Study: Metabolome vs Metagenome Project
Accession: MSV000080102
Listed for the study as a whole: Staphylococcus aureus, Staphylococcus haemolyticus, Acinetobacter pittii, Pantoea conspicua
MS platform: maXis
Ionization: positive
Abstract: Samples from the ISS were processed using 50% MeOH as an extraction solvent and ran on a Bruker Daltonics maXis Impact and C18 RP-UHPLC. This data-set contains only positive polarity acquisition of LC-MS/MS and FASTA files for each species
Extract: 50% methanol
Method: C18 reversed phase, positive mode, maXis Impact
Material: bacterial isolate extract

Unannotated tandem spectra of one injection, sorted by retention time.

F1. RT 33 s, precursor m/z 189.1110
172.0348 (5), 170.0106 (6), 162.0520 (9), 161.0073 (6), 157.0087 (7), 146.0592 (5), 141.0561 (7), 140.0066 (6), 130.0778 (31), 129.0924 (13), 128.9869 (6), 126.0574 (5), 115.0447 (7), 103.0478 (5), 102.0851 (7), 98.0557 (8), 85.0776 (10), 84.0754 (100)

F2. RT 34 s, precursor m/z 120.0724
120.0729 (32), 118.0769 (100), 118.0559 (27), 104.0446 (23), 103.0466 (98), 102.8908 (12), 102.0399 (14), 101.0281 (16), 93.0634 (14), 92.0470 (19), 91.0468 (43), 79.0365 (16), 77.0346 (10), 58.9931 (7)

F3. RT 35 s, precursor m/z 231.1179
189.1115 (8), 181.0878 (6), 145.1302 (5), 142.9892 (5), 130.0759 (17), 129.0942 (7), 127.0853 (10), 126.0822 (54), 123.0485 (5), 120.0714 (5), 120.0567 (5), 118.0762 (5), 112.0650 (8), 110.0859 (5), 110.0607 (7), 86.0899 (13), 85.0783 (5), 84.0743 (100)

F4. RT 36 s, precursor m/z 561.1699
561.1702 (100), 544.1558 (4), 543.1600 (7), 490.1541 (7), 489.1501 (24), 471.1393 (7), 460.1255 (4), 342.0939 (3), 341.0921 (9), 340.0879 (71), 268.0690 (8), 250.0594 (19), 244.0711 (20), 226.0612 (7), 168.0605 (4), 148.0314 (10), 126.0507 (4), 125.0160 (21)

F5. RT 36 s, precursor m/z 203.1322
175.0915 (11), 144.9701 (11), 136.0731 (17), 132.0947 (17), 130.0839 (41), 129.0955 (24), 128.0688 (11), 124.9860 (11), 110.0667 (13), 103.0700 (11), 100.0716 (12), 93.0418 (23), 87.0403 (10), 86.0564 (13), 85.0791 (17), 84.0770 (100), 82.0489 (17), 81.9542 (11)

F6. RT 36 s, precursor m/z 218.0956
175.1178 (5), 162.0730 (5), 158.0549 (7), 157.0678 (11), 145.0629 (8), 144.0606 (56), 136.0026 (6), 135.0877 (13), 132.0378 (12), 130.0599 (10), 124.0712 (4), 120.0756 (6), 117.0677 (5), 116.0648 (27), 115.0780 (5), 99.0575 (9), 98.0556 (100), 96.0755 (6)

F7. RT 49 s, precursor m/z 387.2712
271.1960 (10), 270.1926 (100), 253.1672 (13), 215.1360 (3), 212.1452 (11), 211.1437 (76), 205.0833 (4), 187.1079 (3), 187.0715 (4), 183.1485 (17), 158.0899 (4), 155.0846 (3), 148.0593 (4), 141.0993 (3), 129.1000 (3), 119.0898 (6), 118.0860 (69), 112.0884 (3)

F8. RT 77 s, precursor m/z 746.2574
616.1949 (28), 612.2333 (19), 594.2250 (27), 484.1712 (19), 483.1744 (23), 482.1717 (100), 451.1684 (36), 411.1385 (17), 404.1410 (26), 321.1039 (40), 304.0778 (24), 302.1351 (15), 278.0628 (22), 277.1207 (15), 250.0676 (55), 149.0743 (29), 147.0578 (29), 126.0542 (18)

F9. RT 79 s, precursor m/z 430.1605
430.1613 (100), 428.1511 (18), 413.1511 (13), 343.1405 (20), 342.1459 (30), 301.1186 (30), 300.1051 (22), 299.1108 (22), 178.0725 (31), 167.1237 (14), 159.1132 (14), 155.0841 (13), 143.1182 (16), 132.0672 (15), 129.0999 (12), 128.0716 (12), 86.0957 (14), 84.0802 (19)

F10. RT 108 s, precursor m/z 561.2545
406.1667 (11), 405.1657 (48), 388.1461 (13), 387.1544 (56), 370.1279 (6), 363.1619 (7), 362.1591 (34), 344.1491 (34), 316.1536 (9), 309.1089 (10), 267.0874 (11), 250.0775 (9), 249.0761 (100), 240.0703 (21), 232.0677 (7), 231.0653 (89), 213.0538 (47), 203.0716 (9)

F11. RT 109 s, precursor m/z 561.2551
406.1635 (9), 405.1645 (43), 388.1414 (17), 387.1545 (54), 363.1600 (8), 362.1579 (41), 344.1485 (33), 316.1512 (8), 309.1102 (12), 267.0859 (18), 250.0770 (12), 249.0761 (100), 240.0713 (19), 231.0647 (82), 213.0546 (57), 205.0869 (8), 185.0602 (8), 132.0999 (8)

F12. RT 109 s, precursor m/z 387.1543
249.0759 (100), 240.0690 (43), 231.0655 (81), 221.0807 (46), 213.0568 (84), 211.1413 (15), 209.1257 (15), 205.0822 (15), 204.0776 (14), 203.0713 (37), 197.0920 (19), 194.0691 (15), 185.0591 (59), 169.0651 (18), 167.0494 (23), 133.0296 (17), 132.1016 (14), 98.9882 (19)

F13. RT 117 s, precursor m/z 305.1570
305.1574 (100), 247.1286 (4), 235.0667 (5), 227.1373 (5), 221.0786 (8), 215.0400 (4), 213.0550 (10), 203.0766 (5), 167.0530 (4), 162.0880 (4), 158.0815 (6), 156.0366 (5), 155.0799 (5), 129.1057 (9), 127.0877 (5), 120.0797 (6), 115.0843 (5), 82.0663 (4)

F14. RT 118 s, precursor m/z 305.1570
305.1560 (100), 276.1107 (5), 249.0747 (6), 246.1420 (4), 227.1357 (7), 221.0740 (5), 200.0877 (6), 195.0421 (5), 185.0605 (5), 178.0732 (5), 142.0678 (5), 138.0773 (4), 130.1064 (5), 127.0859 (5), 110.0695 (7), 103.0526 (8), 86.0952 (5), 84.0807 (6)

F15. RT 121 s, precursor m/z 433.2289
315.0397 (4), 287.0954 (5), 283.1708 (5), 229.1527 (7), 229.1178 (37), 205.1446 (4), 205.1180 (17), 202.1270 (12), 201.1237 (100), 184.0990 (5), 178.0732 (10), 173.1303 (6), 155.1171 (8), 155.0813 (7), 129.1027 (9), 116.0359 (5), 88.0385 (5), 86.0980 (7)

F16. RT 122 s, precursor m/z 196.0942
192.9868 (17), 181.1339 (14), 174.9751 (100), 163.0258 (14), 162.0172 (19), 156.9627 (29), 154.9417 (13), 154.0742 (19), 138.9541 (20), 137.1027 (15), 137.0643 (13), 137.0189 (19), 136.0995 (12), 135.0504 (13), 133.0296 (12), 130.0638 (25), 124.0074 (13), 121.0850 (11)

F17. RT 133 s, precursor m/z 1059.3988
838.3056 (8), 523.1942 (4), 522.2003 (10), 521.1960 (25), 336.1283 (14), 319.1233 (20), 318.1181 (100), 228.0879 (28), 211.0805 (6), 210.0760 (15), 204.0862 (4), 186.0762 (7), 169.0707 (5), 168.0666 (19), 139.0575 (4), 138.0531 (10), 126.0536 (14), 108.0427 (5)

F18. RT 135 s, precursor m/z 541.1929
471.1592 (15), 453.1433 (18), 351.1144 (26), 318.1190 (17), 299.1307 (13), 244.0794 (35), 228.0868 (22), 228.0412 (14), 226.0697 (37), 183.1485 (18), 168.0654 (54), 155.0828 (14), 138.0546 (100), 129.1005 (15), 127.0879 (13), 126.0544 (87), 109.0278 (16), 108.0434 (22)

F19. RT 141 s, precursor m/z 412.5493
397.0101 (10), 297.1011 (14), 296.0929 (14), 295.0854 (66), 260.0730 (10), 241.0754 (17), 178.0684 (100), 176.0523 (13), 170.0392 (11), 168.0613 (15), 155.0779 (11), 143.0785 (12), 136.9281 (18), 136.0582 (80), 130.0456 (18), 120.0411 (29), 102.0511 (11), 86.0941 (12)

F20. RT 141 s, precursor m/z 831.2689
831.2686 (4), 655.2110 (6), 654.2080 (17), 518.1649 (6), 517.1650 (12), 483.0544 (4), 472.1417 (5), 343.1051 (7), 318.1060 (6), 298.1030 (4), 297.1026 (28), 296.0913 (6), 295.0867 (29), 241.0764 (4), 179.0708 (13), 178.0680 (100), 168.0620 (6), 120.0409 (20)

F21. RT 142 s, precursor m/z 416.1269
297.0913 (7), 295.0776 (13), 259.0799 (5), 241.0692 (5), 214.0609 (7), 195.0671 (5), 179.0653 (8), 178.0635 (100), 176.0485 (6), 168.0565 (10), 161.0376 (6), 150.0679 (4), 149.0513 (6), 148.0510 (6), 136.0454 (6), 130.0424 (10), 120.0377 (40), 102.0499 (5)

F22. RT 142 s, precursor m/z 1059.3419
839.2596 (4), 838.2708 (6), 522.1728 (7), 521.1689 (29), 336.1111 (12), 319.1037 (13), 318.1018 (100), 228.0748 (25), 210.0653 (12), 168.0573 (24), 138.0464 (6), 126.0480 (16), 108.0386 (4)

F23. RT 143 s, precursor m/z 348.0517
295.0764 (45), 201.1125 (25), 178.0636 (20), 176.0481 (25), 168.0597 (16), 151.0815 (12), 149.0499 (27), 139.0790 (12), 136.0539 (100), 132.0947 (12), 130.0601 (16), 130.0429 (28), 129.0942 (43), 120.0745 (30), 120.0361 (13), 110.0681 (15), 86.0884 (15), 84.0772 (16)

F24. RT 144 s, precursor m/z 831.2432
831.2427 (3), 655.1915 (5), 654.1882 (20), 636.1800 (5), 517.1486 (12), 472.1292 (4), 343.0943 (4), 298.0954 (5), 297.0932 (26), 295.0776 (9), 241.0691 (4), 179.0643 (9), 178.0630 (100), 168.0571 (3), 120.0376 (12)

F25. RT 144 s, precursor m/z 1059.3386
839.2567 (3), 838.2625 (4), 522.1707 (7), 521.1672 (30), 336.1071 (10), 319.1030 (17), 318.1010 (100), 276.0916 (4), 228.0748 (33), 210.0645 (15), 204.0735 (8), 186.0658 (5), 178.0623 (5), 168.0555 (35), 150.0470 (4), 138.0479 (12), 126.0468 (18)

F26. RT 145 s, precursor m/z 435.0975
426.0580 (9), 393.1920 (12), 323.0349 (9), 315.0320 (19), 295.0802 (15), 294.1248 (14), 271.0421 (14), 253.0369 (11), 179.0656 (14), 178.0634 (100), 176.0482 (10), 136.0545 (44), 129.0944 (13), 120.0747 (11), 120.0369 (25), 115.0785 (9), 110.0643 (12), 84.0394 (9)

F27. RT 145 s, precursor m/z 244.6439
201.1128 (7), 199.1663 (9), 185.0922 (7), 184.0856 (7), 156.0904 (7), 155.1062 (8), 147.1036 (40), 142.0796 (7), 138.0843 (9), 130.0782 (100), 129.0930 (29), 127.0941 (7), 124.0808 (7), 116.0649 (8), 103.0480 (9), 86.0910 (81), 85.0781 (23), 84.0754 (66)

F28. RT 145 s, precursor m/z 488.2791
488.2773 (68), 471.2580 (11), 261.1831 (19), 260.1813 (52), 229.1055 (37), 202.1159 (10), 201.1115 (100), 199.1703 (12), 187.0600 (11), 173.0803 (10), 155.1107 (13), 155.0714 (13), 147.1039 (53), 136.0530 (10), 130.0779 (28), 129.0947 (31), 86.0908 (29), 86.0571 (10)

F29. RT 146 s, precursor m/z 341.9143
322.1559 (11), 253.1482 (11), 201.1113 (22), 175.1120 (45), 172.0659 (10), 167.0710 (12), 155.0749 (12), 155.0374 (12), 143.1096 (19), 139.0767 (10), 133.0692 (14), 129.0946 (100), 120.0737 (46), 119.0511 (12), 116.0624 (25), 103.0477 (13), 86.0913 (14), 84.0753 (25)

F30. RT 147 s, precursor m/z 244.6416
201.1097 (13), 188.0565 (11), 185.0950 (21), 184.0888 (12), 147.1040 (48), 146.0498 (14), 131.0759 (12), 130.0765 (100), 129.0927 (27), 124.0799 (11), 120.0718 (20), 113.0663 (12), 112.0708 (11), 110.0635 (14), 104.0441 (11), 87.0946 (17), 86.0901 (76), 84.0747 (63)

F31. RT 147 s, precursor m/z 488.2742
488.2740 (51), 314.0916 (18), 260.1783 (28), 229.1036 (51), 215.1270 (19), 201.1110 (100), 199.0941 (18), 171.0654 (19), 156.0685 (22), 155.1051 (22), 147.1033 (56), 136.0532 (18), 130.0773 (34), 129.0927 (51), 115.0786 (23), 110.0610 (20), 86.0902 (38), 84.0755 (19)

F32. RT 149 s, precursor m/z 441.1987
396.0653 (7), 388.1182 (11), 342.1172 (15), 341.1016 (6), 327.1074 (9), 314.0916 (11), 301.0936 (20), 213.1066 (100), 201.1079 (8), 155.1047 (7), 155.0715 (6), 143.0698 (6), 129.0925 (12), 127.0762 (13), 116.0613 (20), 110.0630 (10), 86.0891 (9), 86.0525 (6)

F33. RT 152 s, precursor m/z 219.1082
146.0941 (21), 144.0753 (4), 132.0780 (3), 131.0699 (4), 131.0471 (3), 130.0641 (4), 129.0668 (6), 128.0565 (12), 121.0814 (11), 120.0777 (100), 117.0584 (4), 113.0315 (18), 105.0670 (6), 104.0554 (10), 103.0521 (30), 93.0693 (4), 91.0512 (17), 85.0365 (4)

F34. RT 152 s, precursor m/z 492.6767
317.1277 (15), 300.1213 (16), 299.1183 (100), 277.0967 (7), 241.0756 (5), 214.0673 (8), 196.0567 (6), 180.0844 (6), 168.0623 (16), 166.0686 (25), 154.0819 (4), 152.0674 (22), 150.0611 (5), 148.0576 (14), 134.0561 (10), 130.0471 (12), 120.0408 (8), 102.0528 (7)

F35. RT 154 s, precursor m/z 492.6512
317.1113 (17), 300.1033 (20), 299.1022 (100), 277.0834 (8), 259.0750 (8), 214.0558 (9), 189.0722 (7), 180.0740 (9), 168.0535 (14), 166.0599 (28), 152.0591 (16), 148.0489 (19), 134.0482 (9), 130.0406 (16), 129.0915 (13), 127.0780 (8), 102.0476 (8), 86.0901 (9)

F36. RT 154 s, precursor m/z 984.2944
984.2929 (55), 981.3848 (14), 835.2496 (11), 834.2463 (27), 833.2429 (80), 517.1392 (13), 318.0962 (38), 317.1129 (11), 300.1074 (20), 299.1028 (100), 276.0877 (13), 228.0689 (14), 210.0592 (13), 204.0699 (15), 186.0623 (22), 168.0521 (24), 138.0434 (31), 126.0467 (24)

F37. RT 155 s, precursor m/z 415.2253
283.1658 (7), 282.1607 (35), 215.1227 (22), 201.1091 (70), 187.0938 (13), 187.0567 (8), 184.1036 (10), 183.0999 (85), 173.1167 (54), 166.0733 (8), 159.1012 (39), 157.1225 (8), 129.0931 (16), 120.0720 (13), 116.0622 (100), 110.0642 (14), 86.0896 (37), 84.0757 (8)

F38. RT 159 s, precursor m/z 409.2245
344.1696 (37), 276.1472 (54), 259.1225 (24), 243.1264 (17), 231.0906 (85), 215.1344 (49), 203.0960 (87), 201.1158 (15), 185.1573 (14), 177.0164 (20), 140.0652 (25), 136.0719 (17), 129.0976 (100), 128.1031 (24), 110.0675 (17), 102.0534 (23), 84.0779 (27), 84.0431 (15)

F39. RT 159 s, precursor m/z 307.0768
307.0770 (85), 242.1034 (14), 241.1015 (87), 213.1073 (34), 205.0402 (13), 204.0380 (49), 186.0271 (62), 184.0010 (56), 148.0464 (26), 136.0340 (30), 124.0830 (100), 123.0754 (48), 122.0670 (18), 120.0403 (66), 108.0411 (26), 96.0650 (18), 95.0577 (22), 93.0301 (19)

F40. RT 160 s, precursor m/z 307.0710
307.0701 (100), 241.0963 (75), 213.1014 (44), 204.0339 (68), 186.0252 (67), 183.9983 (53), 177.0135 (25), 148.0430 (21), 136.0326 (50), 124.0804 (100), 123.0723 (73), 122.0656 (13), 120.0719 (11), 120.0379 (51), 108.0378 (18), 96.0629 (32), 95.0552 (23), 93.0283 (25)

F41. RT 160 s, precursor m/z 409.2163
276.1428 (32), 259.1133 (22), 231.0873 (48), 215.1322 (20), 204.0970 (20), 203.0906 (47), 195.0207 (26), 177.0122 (30), 143.0712 (17), 136.0691 (27), 130.0441 (19), 129.0953 (100), 127.0791 (19), 120.0739 (47), 110.0669 (21), 86.0924 (19), 84.0757 (26), 84.0394 (20)

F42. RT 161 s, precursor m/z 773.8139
773.8114 (11), 471.2195 (12), 454.1974 (9), 372.1595 (15), 355.1355 (8), 327.1446 (10), 271.1207 (14), 262.0847 (16), 258.1258 (9), 245.0613 (14), 243.1257 (10), 226.1016 (9), 201.1090 (41), 174.1188 (16), 173.1157 (100), 172.0608 (15), 171.0646 (8), 129.0932 (11)

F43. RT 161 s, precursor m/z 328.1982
299.0799 (6), 249.1020 (6), 231.1518 (11), 224.0652 (6), 197.1144 (15), 180.0715 (7), 170.1232 (8), 169.1210 (100), 149.0983 (6), 141.0586 (5), 136.0673 (6), 136.0491 (6), 129.0908 (12), 120.0737 (6), 100.0666 (7), 86.0908 (6), 86.0498 (6), 84.0737 (8)

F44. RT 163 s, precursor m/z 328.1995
260.0749 (7), 231.1521 (17), 229.1356 (8), 197.1140 (15), 170.1276 (14), 169.1210 (100), 163.0613 (8), 156.0640 (9), 146.0495 (8), 143.1031 (7), 136.0662 (6), 129.0913 (10), 126.0457 (8), 120.0724 (11), 113.0642 (7), 110.0628 (7), 100.0681 (8), 84.0736 (10)

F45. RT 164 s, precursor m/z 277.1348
213.0992 (22), 204.1230 (26), 204.0289 (26), 186.0198 (30), 171.1010 (14), 156.0011 (20), 136.0663 (84), 124.0775 (100), 122.0595 (14), 121.0536 (20), 120.0707 (48), 119.0411 (42), 114.0827 (16), 110.0633 (18), 108.0374 (40), 107.0409 (79), 92.0445 (23), 91.0470 (22)

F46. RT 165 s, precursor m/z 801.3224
801.3219 (100), 737.3270 (18), 613.2176 (16), 433.1783 (61), 369.1889 (21), 369.1501 (18), 351.1410 (14), 336.1330 (15), 318.0951 (36), 245.0782 (56), 228.0691 (27), 189.0737 (23), 181.0845 (17), 171.0613 (17), 168.0533 (56), 138.0455 (18), 127.0778 (21), 126.0462 (26)

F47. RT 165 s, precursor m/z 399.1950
245.0970 (40), 228.1561 (13), 227.0866 (32), 201.1104 (18), 199.0940 (38), 183.1356 (14), 171.1004 (20), 156.0671 (13), 155.0715 (12), 154.0738 (14), 153.0895 (23), 129.0928 (100), 127.0763 (14), 126.0835 (18), 120.0708 (22), 110.0624 (17), 86.0923 (15), 84.0727 (25)

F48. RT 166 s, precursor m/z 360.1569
360.1555 (15), 265.1188 (4), 264.1161 (15), 263.1131 (100), 245.1084 (4), 218.1179 (4), 217.1125 (30), 213.1004 (3), 201.1048 (6), 166.0701 (5), 155.1030 (4), 126.0417 (5), 121.0723 (5), 120.0689 (26), 116.0591 (16), 110.0604 (4), 98.0497 (12)

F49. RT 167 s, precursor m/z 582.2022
451.1550 (21), 423.1628 (37), 359.1712 (24), 304.1020 (45), 247.0872 (34), 242.0895 (26), 226.0962 (29), 205.0437 (36), 183.0951 (23), 171.0603 (23), 166.0696 (100), 155.1017 (24), 132.0518 (32), 129.0890 (36), 127.0754 (19), 120.0686 (31), 115.0742 (27), 110.0595 (25)

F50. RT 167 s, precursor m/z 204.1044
171.0237 (13), 151.9924 (8), 148.0449 (13), 146.0499 (8), 139.0865 (9), 137.0529 (9), 137.0302 (14), 136.0492 (100), 131.0513 (9), 130.0529 (9), 128.0266 (8), 125.0356 (10), 124.9801 (8), 123.0431 (8), 119.0627 (9), 119.0224 (47), 118.0520 (17), 111.0195 (9)

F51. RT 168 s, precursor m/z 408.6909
260.1627 (40), 230.0828 (47), 229.0935 (34), 212.0759 (59), 201.0983 (44), 197.0703 (31), 180.0544 (37), 173.1049 (64), 171.0528 (36), 156.0573 (31), 152.0609 (33), 147.0947 (50), 145.0761 (29), 136.0580 (62), 130.0325 (30), 129.0851 (100), 120.0642 (62), 110.0574 (48)

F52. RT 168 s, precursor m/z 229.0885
225.0493 (22), 216.0489 (15), 200.0619 (24), 199.0605 (43), 198.0380 (26), 182.0573 (28), 181.0523 (100), 178.8615 (11), 172.0635 (24), 168.0247 (11), 158.0460 (12), 154.0460 (46), 110.9618 (18), 109.9775 (12), 109.0518 (11), 105.0543 (11), 98.0085 (22), 86.0831 (17)

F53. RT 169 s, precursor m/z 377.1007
377.1002 (26), 359.0923 (6), 244.0614 (13), 243.0594 (100), 216.0514 (13), 200.0568 (9), 198.0430 (9), 172.0666 (28), 120.0666 (9)

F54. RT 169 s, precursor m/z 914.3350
914.3353 (100), 700.2534 (7), 699.2528 (24), 698.2523 (94), 680.2423 (9), 671.2618 (12), 670.2599 (23), 586.1825 (10), 585.1819 (31), 567.1694 (7), 468.1865 (8), 456.1551 (11), 438.1447 (10), 355.1180 (15), 231.0706 (9), 217.0916 (19), 189.0664 (6), 129.0858 (15)

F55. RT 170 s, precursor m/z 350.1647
311.9935 (4), 261.0746 (4), 226.1243 (3), 201.0963 (3), 198.0967 (3), 185.1048 (8), 167.0986 (9), 154.0690 (3), 132.0863 (3), 130.0892 (7), 129.0861 (100), 124.0613 (3), 120.0657 (18), 115.0699 (3), 112.0638 (6), 110.0587 (6), 93.0590 (4), 84.0710 (22)

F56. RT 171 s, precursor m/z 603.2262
358.1790 (13), 357.1807 (71), 344.0967 (12), 268.1036 (10), 260.1366 (48), 247.0529 (21), 219.0587 (19), 211.1256 (52), 189.0696 (14), 187.0889 (10), 184.1360 (19), 183.1330 (100), 171.0613 (35), 155.0674 (19), 147.0626 (50), 130.0387 (16), 129.0899 (22), 127.0742 (11)

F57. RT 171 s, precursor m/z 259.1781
181.1007 (14), 176.1048 (23), 167.0022 (18), 130.0741 (37), 129.0897 (33), 121.9792 (16), 121.0679 (14), 120.0722 (20), 119.0420 (14), 112.0806 (21), 110.0652 (20), 109.0748 (14), 107.0394 (15), 103.0416 (15), 96.0774 (17), 95.0739 (21), 91.0499 (15), 84.0737 (100)

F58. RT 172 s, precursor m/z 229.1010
196.1154 (7), 183.0963 (7), 156.0888 (7), 136.0179 (9), 132.0931 (9), 121.0695 (12), 115.0447 (9), 106.0616 (9), 105.0628 (11), 104.0491 (7), 103.0480 (13), 99.0198 (7), 98.0153 (100), 87.0907 (8), 86.0899 (52), 84.0712 (9), 80.0059 (7), 79.0274 (7)

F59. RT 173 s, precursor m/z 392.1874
226.1376 (81), 213.0694 (21), 185.1508 (19), 183.1354 (90), 173.0434 (21), 171.0546 (19), 170.0469 (31), 166.0733 (46), 159.0774 (26), 155.0719 (31), 136.0654 (43), 129.0923 (100), 120.0709 (84), 116.0605 (23), 110.0611 (26), 102.0463 (35), 86.0881 (45), 84.0739 (47)

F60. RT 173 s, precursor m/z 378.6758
336.1426 (11), 263.1184 (49), 251.1303 (28), 244.1074 (18), 235.0920 (40), 234.1076 (14), 226.1023 (16), 223.1385 (12), 176.1055 (20), 166.0493 (40), 130.0557 (13), 129.0918 (44), 121.0742 (16), 120.0714 (100), 116.0617 (15), 110.0624 (70), 84.0744 (23), 84.0375 (10)
